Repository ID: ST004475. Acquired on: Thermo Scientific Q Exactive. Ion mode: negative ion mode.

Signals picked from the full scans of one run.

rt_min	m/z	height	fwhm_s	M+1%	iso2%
15.44	87.020	4.8e4	35	-	-
15.44	189.040	3.6e4	21	-	-
15.45	74.024	3.1e5	18	-	-
15.45	102.056	1.5e5	31	-	-
15.45	184.098	1.3e5	13	-	-
15.45	122.061	5.8e4	20	-	-
15.45	203.023	5.8e4	20	-	-
15.45	246.981	5.5e4	108	-	-
15.45	196.994	3.4e4	40	-	-
15.45	136.077	3.3e4	13	-	-
15.45	121.073	3.2e4	11	-	-
15.48	141.071	1.5e5	4	-	-
15.48	140.964	1.5e5	6	-	-
15.48	165.078	7.5e4	7	-	-
15.49	505.988	3.1e4	23	-	-
15.50	199.134	6.0e4	8	-	-
15.50	117.075	4.7e4	15	-	-
15.51	293.176	2.4e5	2	15	-
15.51	144.067	1.7e5	2	11	-
15.51	158.082	1.6e5	2	-	-
15.51	141.070	1.6e5	4	-	-
15.51	213.150	1.5e5	4	-	-
15.51	130.051	1.4e5	2	-	-
15.51	172.098	1.2e5	2	-	-
15.51	159.103	1.1e5	5	-	-
15.51	167.071	7.6e4	7	-	-
15.51	100.004	7.3e4	13	-	-
15.51	215.051	7.1e4	2	-	-
15.51	127.077	6.8e4	5	-	-
15.51	186.113	6.2e4	5	-	-
15.51	187.134	5.7e4	4	-	-
15.51	201.150	5.5e4	4	-	-
15.51	155.108	5.0e4	4	-	-
15.51	225.113	4.6e4	5	-	-
15.51	141.030	4.5e4	6	-	-
15.51	154.087	4.5e4	7	-	-
15.51	197.082	4.4e4	5	-	-
15.51	140.072	4.2e4	6	-	-
15.51	239.129	3.9e4	8	-	-
15.51	213.113	3.8e4	8	-	-
15.51	241.181	3.7e4	5	-	-
15.51	138.056	3.7e4	13	-	-
15.51	172.106	3.6e4	9	-	-
15.51	241.108	3.5e4	15	-	-
15.51	305.161	3.3e4	5	-	-
15.51	168.103	3.2e4	9	-	-
15.51	148.044	3.1e4	7	-	-
15.52	191.056	8.9e4	23	-	-
15.52	115.004	6.3e4	27	-	-
15.52	121.040	3.0e4	4	-	-
15.53	174.992	1.9e5	24	-	-
15.53	96.976	1.5e5	14	-	-
15.53	215.838	1.4e5	14	-	-
15.53	97.041	1.0e5	16	-	-
15.54	99.047	1.7e5	6	-	-
15.54	164.072	1.5e5	5	-	-
15.54	145.098	1.4e5	9	-	-
15.54	97.000	1.4e5	4	-	-
15.54	224.166	1.3e5	2	-	-
15.54	297.243	1.2e5	5	-	-
15.54	271.228	1.1e5	2	-	-
15.54	165.078	1.1e5	5	-	-
15.54	150.056	1.0e5	7	-	-
15.54	125.055	9.9e4	5	-	-
15.54	173.118	8.6e4	4	-	-
15.54	133.051	8.4e4	29	-	-
15.54	243.124	8.3e4	6	-	-
15.54	151.051	7.9e4	7	-	-
15.54	138.980	7.3e4	4	-	-
15.54	110.036	6.7e4	13	-	-
15.54	217.836	6.1e4	15	-	-
15.54	139.051	5.6e4	10	-	-
15.54	221.155	5.4e4	5	-	-
15.54	257.139	4.7e4	5	-	-
15.54	152.047	4.6e4	8	-	-
15.54	166.062	4.6e4	5	-	-
15.54	166.087	4.5e4	5	-	-
15.54	299.259	4.5e4	5	-	-
15.54	197.093	4.3e4	20	-	-
15.54	78.981	4.2e4	10	-	-
15.54	227.129	4.1e4	4	-	-
15.54	191.103	4.1e4	5	-	-
15.54	227.165	3.6e4	7	-	-
15.54	114.058	3.0e4	5	-	-
15.55	158.939	2.0e5	14	-	-
15.55	269.212	1.5e5	5	18	-
15.55	117.929	1.3e5	7	-	-
15.55	137.036	1.1e5	8	-	-
15.55	143.916	1.1e5	7	-	-
15.55	108.046	9.6e4	16	-	-
15.55	98.972	8.1e4	7	-	-
15.55	125.036	7.5e4	10	-	-
15.55	165.067	6.9e4	10	-	-
15.55	298.931	6.6e4	23	-	-
15.55	352.213	5.2e4	5	-	-
15.55	131.083	4.9e4	8	-	-
15.55	158.072	3.5e4	7	-	-
15.55	175.025	3.4e4	21	-	-
15.55	152.072	3.3e4	15	-	-
15.55	155.046	3.1e4	7	-	-
15.56	134.895	2.1e5	7	-	-
15.56	99.926	1.7e5	8	-	-
15.56	140.963	1.5e5	8	-	-
15.56	88.040	1.2e5	19	-	-
15.56	336.887	1.1e5	10	-	-
15.56	198.918	1.0e5	9	-	-
15.56	136.892	6.9e4	6	-	-
15.56	177.040	6.5e4	20	-	-
15.56	205.035	6.0e4	10	-	-
15.56	254.959	5.2e4	9	-	-
15.56	114.934	4.9e4	8	-	-
15.56	456.846	3.9e4	9	-	-
15.56	171.911	3.1e4	4	-	-
15.56	118.999	3.1e4	7	-	-
15.56	98.956	3.0e4	26	-	-
15.57	163.025	9.8e4	11	-	-
15.57	178.884	3.3e4	5	-	-
15.57	161.914	3.1e4	7	-	-
15.58	274.872	9.1e4	5	-	-
15.58	197.895	8.7e4	5	-	-
15.58	412.882	7.7e4	7	-	-
15.58	158.925	4.6e4	7	-	-
15.59	292.923	1.6e5	5	-	-
15.59	314.905	1.5e5	8	-	-
15.59	173.009	5.4e4	13	-	-
15.59	434.864	4.8e4	7	-	-
15.59	80.963	4.8e4	10	-	-
15.59	334.880	3.5e4	6	-	-
15.59	532.840	3.5e4	5	-	-
15.59	454.838	3.2e4	7	-	-
15.59	174.937	3.0e4	4	-	-
15.60	254.913	3.4e5	8	-	-
15.60	236.903	7.6e4	7	-	-
15.60	314.880	6.3e4	7	-	-
15.60	179.056	6.3e4	18	-	-
15.60	242.080	5.1e4	7	-	-
15.60	168.043	3.4e4	8	-	-
15.61	78.982	7.5e4	9	-	-
15.61	272.924	3.1e4	7	-	-
15.62	129.077	1.3e5	4	-	-
15.62	346.260	1.3e5	2	-	-
15.62	135.045	1.1e5	10	-	-
15.62	352.213	9.2e4	3	-	-
15.62	299.202	7.6e4	13	-	-
15.62	301.217	6.3e4	23	-	-
15.62	196.073	6.2e4	2	-	-
15.62	185.072	5.5e4	10	-	-
15.62	303.233	5.1e4	25	-	-
15.62	140.977	5.0e4	12	-	-
15.62	125.072	4.8e4	2	-	-
15.62	137.083	4.7e4	4	-	-
15.62	121.041	4.2e4	8	-	-
15.62	279.233	3.6e4	23	-	-
15.62	115.051	3.6e4	12	-	-
15.62	181.062	3.6e4	10	-	-
15.62	175.072	3.2e4	8	-	-
15.63	159.965	1.9e5	31	-	-
15.64	96.939	1.9e5	2	-	-
15.64	78.936	5.7e4	10	-	-
15.65	190.935	3.4e4	11	-	-
15.66	252.924	1.3e5	134	-	-
15.66	280.910	4.0e4	36	-	-
15.66	358.887	3.1e4	26	-	-
15.67	97.000	1.6e5	5	-	-
15.67	155.063	5.2e4	4	-	-
15.68	154.940	5.1e4	5	-	-
15.68	198.983	3.3e4	54	-	-
15.69	135.045	1.0e5	5	-	-
15.70	156.998	1.7e5	12	-	-
15.71	140.964	1.0e5	7	-	-
15.71	151.061	7.0e4	18	-	-
15.71	154.940	6.0e4	11	-	-
15.75	116.035	1.4e5	4	-	-
15.75	118.051	1.2e5	2	-	-
15.75	144.067	6.6e4	4	-	-
15.76	96.939	1.3e5	8	-	-
15.76	140.963	1.0e5	8	-	-
15.76	98.974	7.6e4	4	-	-
15.77	135.045	1.2e5	4	18	-
15.78	124.052	3.4e5	2	-	-
15.78	117.056	3.1e5	4	-	-
15.78	94.030	2.0e5	26	-	-
15.78	105.017	1.8e5	2	-	-
15.78	124.040	1.7e5	2	-	-
15.78	165.078	1.4e5	2	-	-
15.78	92.034	1.1e5	2	-	-
15.78	138.067	1.0e5	2	-	-
15.78	185.072	9.8e4	4	-	-
15.78	130.051	9.5e4	4	-	-
15.78	132.057	9.3e4	2	-	-
15.78	224.166	8.8e4	2	-	-
15.78	137.072	7.7e4	2	-	-
15.78	125.055	7.7e4	5	-	-
15.78	147.068	7.6e4	4	-	-
15.78	90.028	7.6e4	7	-	-
15.78	77.015	7.4e4	7	-	-
15.78	191.113	7.3e4	4	-	-
15.78	104.021	7.1e4	2	-	-
15.78	111.057	7.0e4	2	-	-
15.78	271.228	6.9e4	2	-	-
15.78	150.067	6.4e4	3	-	-
15.78	158.082	6.4e4	9	-	-
15.78	112.051	6.3e4	2	-	-
15.78	157.108	6.3e4	3	-	-
15.78	137.061	6.1e4	2	-	-
15.78	173.103	5.8e4	6	-	-
15.78	152.083	5.7e4	2	-	-
15.78	167.082	5.2e4	3	-	-
15.78	175.118	5.0e4	7	-	-
15.78	180.088	4.9e4	6	-	-
15.78	171.087	4.9e4	6	-	-
15.78	172.098	4.8e4	5	-	-
15.78	235.182	4.7e4	2	-	-
15.78	134.097	4.3e4	7	-	-
15.78	83.044	3.8e4	2	-	-
15.78	202.072	3.6e4	7	-	-
15.78	89.051	3.5e4	7	-	-
15.78	158.072	3.0e4	7	-	-
15.78	152.072	3.0e4	9	-	-
15.79	97.000	1.3e5	3	-	-
15.79	155.064	6.3e4	6	-	-
15.82	96.939	1.1e5	4	-	-
15.82	98.974	6.6e4	3	-	-
15.82	94.951	3.9e4	4	-	-
15.82	78.937	3.2e4	5	-	-
15.83	118.051	8.2e4	3	-	-
15.86	97.000	1.2e5	16	-	-
15.87	141.071	9.8e4	4	-	-
15.87	135.045	8.7e4	4	-	-
15.89	124.052	3.3e5	2	-	-
15.89	116.035	1.4e5	2	-	-
15.89	151.061	1.3e5	3	-	-
15.89	118.051	1.3e5	2	-	-
15.89	92.034	1.2e5	2	-	-
15.89	165.078	1.1e5	2	-	-
15.89	130.051	8.4e4	2	-	-
15.89	138.067	8.0e4	2	-	-
15.89	144.067	7.5e4	2	-	-
15.89	417.322	7.5e4	19	-	-
15.89	98.974	7.0e4	89	-	-
15.89	271.228	6.9e4	2	-	-
15.89	155.083	6.0e4	3	-	-
15.89	153.067	6.0e4	2	-	-
15.89	141.067	5.8e4	3	-	-
15.89	221.067	5.8e4	13	-	-
15.89	116.044	5.8e4	508	-	-
15.89	166.062	5.3e4	2	-	-
15.89	127.051	5.2e4	17	-	-
15.89	168.078	4.1e4	3	-	-
15.89	98.967	3.3e4	3	-	-
15.89	154.051	3.0e4	35	-	-
15.91	154.940	6.6e4	12	-	-
15.92	175.946	4.3e4	107	-	-
15.93	141.070	9.8e4	9	-	-
15.93	155.063	7.6e4	36	-	-
15.94	135.045	9.3e4	7	-	-
16.00	124.052	1.7e5	3	-	-
16.00	269.212	1.3e5	2	-	-
16.00	271.228	6.3e4	2	-	-
16.00	125.055	3.9e4	2	-	-
16.00	117.075	3.5e4	3	-	-
16.01	111.020	3.2e5	3	-	-
16.01	191.113	5.0e4	4	-	-
16.01	165.041	3.1e4	9	-	-
16.08	294.993	2.3e5	107	-	-
16.08	96.939	9.7e4	8	-	-
16.08	154.940	7.1e4	22	-	-
16.10	200.943	9.0e4	141	-	-
16.11	141.071	1.0e5	3	-	-
16.14	111.020	2.9e5	4	5	-
16.14	118.051	4.4e4	4	-	-
16.14	127.997	3.8e4	4	-	-
16.15	297.243	7.4e4	3	-	-
16.15	271.228	6.6e4	2	-	-
16.15	173.118	4.8e4	3	-	-
16.18	278.921	4.1e4	140	-	-
16.21	95.010	5.3e4	29	-	-
16.24	293.997	5.8e4	98	-	-
16.26	111.020	3.3e5	6	-	-
16.26	92.034	7.2e4	2	-	-
16.26	100.004	6.7e4	7	-	-
16.26	130.051	5.3e4	3	-	-
16.26	118.051	4.9e4	5	-	-
16.26	77.015	4.5e4	6	-	-
16.27	124.052	2.5e5	2	-	-
16.27	130.061	2.4e5	3	-	-
16.27	269.212	1.7e5	2	-	-
16.27	293.176	1.6e5	2	-	-
16.27	297.243	1.5e5	2	-	-
16.27	224.166	1.3e5	2	-	-
16.27	271.228	1.3e5	2	-	-
16.27	135.051	1.2e5	4	-	-
16.27	164.072	1.1e5	5	-	-
16.27	213.150	8.4e4	3	-	-
16.27	346.260	8.2e4	4	-	-
16.27	124.040	8.1e4	4	-	-
16.27	99.047	8.1e4	2	-	-
16.27	191.113	8.0e4	2	-	-
16.27	165.078	6.9e4	2	-	-
16.27	125.055	6.3e4	4	-	-
16.27	215.051	5.7e4	2	-	-
16.27	173.118	5.7e4	4	-	-
16.27	144.067	5.7e4	2	-	-
16.27	201.150	5.4e4	4	-	-
16.27	158.082	5.3e4	3	-	-
16.27	172.098	5.0e4	3	-	-
16.27	235.181	4.9e4	2	-	-
16.27	257.139	4.8e4	2	-	-
16.27	187.134	4.4e4	4	-	-
16.27	175.118	4.3e4	2	-	-
16.27	161.063	3.9e4	2	-	-
16.27	155.083	3.8e4	5	-	-
16.27	473.218	3.6e4	3	-	-
16.27	107.036	3.4e4	2	-	-
16.27	227.165	3.4e4	3	-	-
16.27	173.103	3.3e4	2	-	-
16.27	239.129	3.3e4	4	-	-
16.29	141.070	1.0e5	17	-	-
16.43	124.052	2.8e5	2	-	-
16.43	135.051	1.2e5	6	-	-
16.43	269.212	1.2e5	3	-	-
16.43	140.963	1.0e5	14	-	-
16.43	297.243	9.9e4	2	-	-
16.43	224.166	9.6e4	2	-	-
16.43	271.228	8.9e4	2	-	-
16.43	191.113	7.9e4	2	-	-
16.43	165.078	7.1e4	3	-	-
16.43	158.082	6.9e4	3	-	-
16.43	144.067	6.5e4	3	-	-
16.43	99.047	6.2e4	6	-	-
16.43	125.055	5.3e4	6	-	-
16.43	172.098	5.1e4	6	-	-
16.43	187.134	4.3e4	6	-	-
16.43	221.155	3.3e4	5	-	-
16.43	255.197	3.1e4	6	-	-
16.43	201.150	3.0e4	4	-	-
16.48	92.034	8.6e4	4	-	-
16.48	118.051	7.7e4	3	-	-
16.48	77.015	3.9e4	13	-	-
16.48	165.041	3.2e4	5	-	-
16.50	140.964	9.9e4	11	-	-
16.52	97.000	8.3e4	25	-	-
16.56	173.957	6.2e4	47	-	-
16.60	165.041	3.1e4	9	-	-
16.62	154.940	8.0e4	20	-	-
16.62	173.957	7.0e4	7	-	-
16.63	96.960	3.6e5	87	-	-
16.74	94.951	5.8e4	59	-	-
16.78	124.052	1.6e5	4	-	-
16.78	271.228	7.1e4	2	-	-
16.78	145.098	6.8e4	4	-	-
16.78	297.244	6.3e4	4	-	-
16.78	158.082	5.1e4	5	-	-
16.78	175.118	3.3e4	5	-	-
16.80	157.006	9.6e4	80	-	-
16.83	95.011	5.0e4	12	-	-
16.88	124.052	1.3e5	2	-	-
16.88	118.051	8.4e4	3	-	-
16.88	124.040	7.5e4	2	-	-
16.88	92.034	7.3e4	2	-	-
16.88	164.072	6.7e4	3	-	-
16.88	145.098	4.4e4	4	-	-
16.88	131.091	4.4e4	2	-	-
16.93	139.020	5.6e4	3	-	-
16.93	391.021	3.1e4	9	-	-
16.95	138.971	7.7e4	132	-	-
16.99	140.964	1.0e5	11	-	-
16.99	96.939	7.6e4	28	-	-
16.99	94.951	6.1e4	15	-	-
17.01	141.070	1.1e5	5	-	-
17.01	155.063	8.1e4	5	-	-
17.01	97.000	7.7e4	5	-	-
17.01	188.905	4.0e4	139	-	-
17.10	155.064	8.2e4	20	-	-
17.10	145.098	5.8e4	3	-	-
17.11	124.052	1.5e5	3	-	-
17.11	141.071	1.0e5	13	-	-
17.11	269.212	9.6e4	2	-	-
17.11	164.072	7.6e4	3	-	-
17.11	97.000	7.5e4	20	-	-
17.11	271.228	6.5e4	4	-	-
17.11	297.243	5.9e4	3	-	-
17.11	128.045	3.4e4	19	-	-
17.14	140.963	9.7e4	11	-	-
17.14	165.041	3.3e4	15	-	-
17.16	98.025	2.3e5	3	-	-
17.16	130.061	2.0e5	3	-	-
17.16	124.052	1.8e5	3	-	-
17.16	92.034	1.3e5	3	-	-
17.16	116.035	1.2e5	3	-	-
17.16	118.051	1.0e5	8	-	-
17.16	124.040	1.0e5	3	-	-
17.16	100.004	9.1e4	3	-	-
17.16	130.051	8.4e4	3	-	-
17.16	191.113	8.4e4	3	-	-
17.16	90.028	8.2e4	3	-	-
17.16	297.243	7.8e4	3	-	-
17.16	144.067	7.0e4	3	-	-
17.16	346.260	6.9e4	3	-	-
17.16	224.166	6.6e4	3	-	-
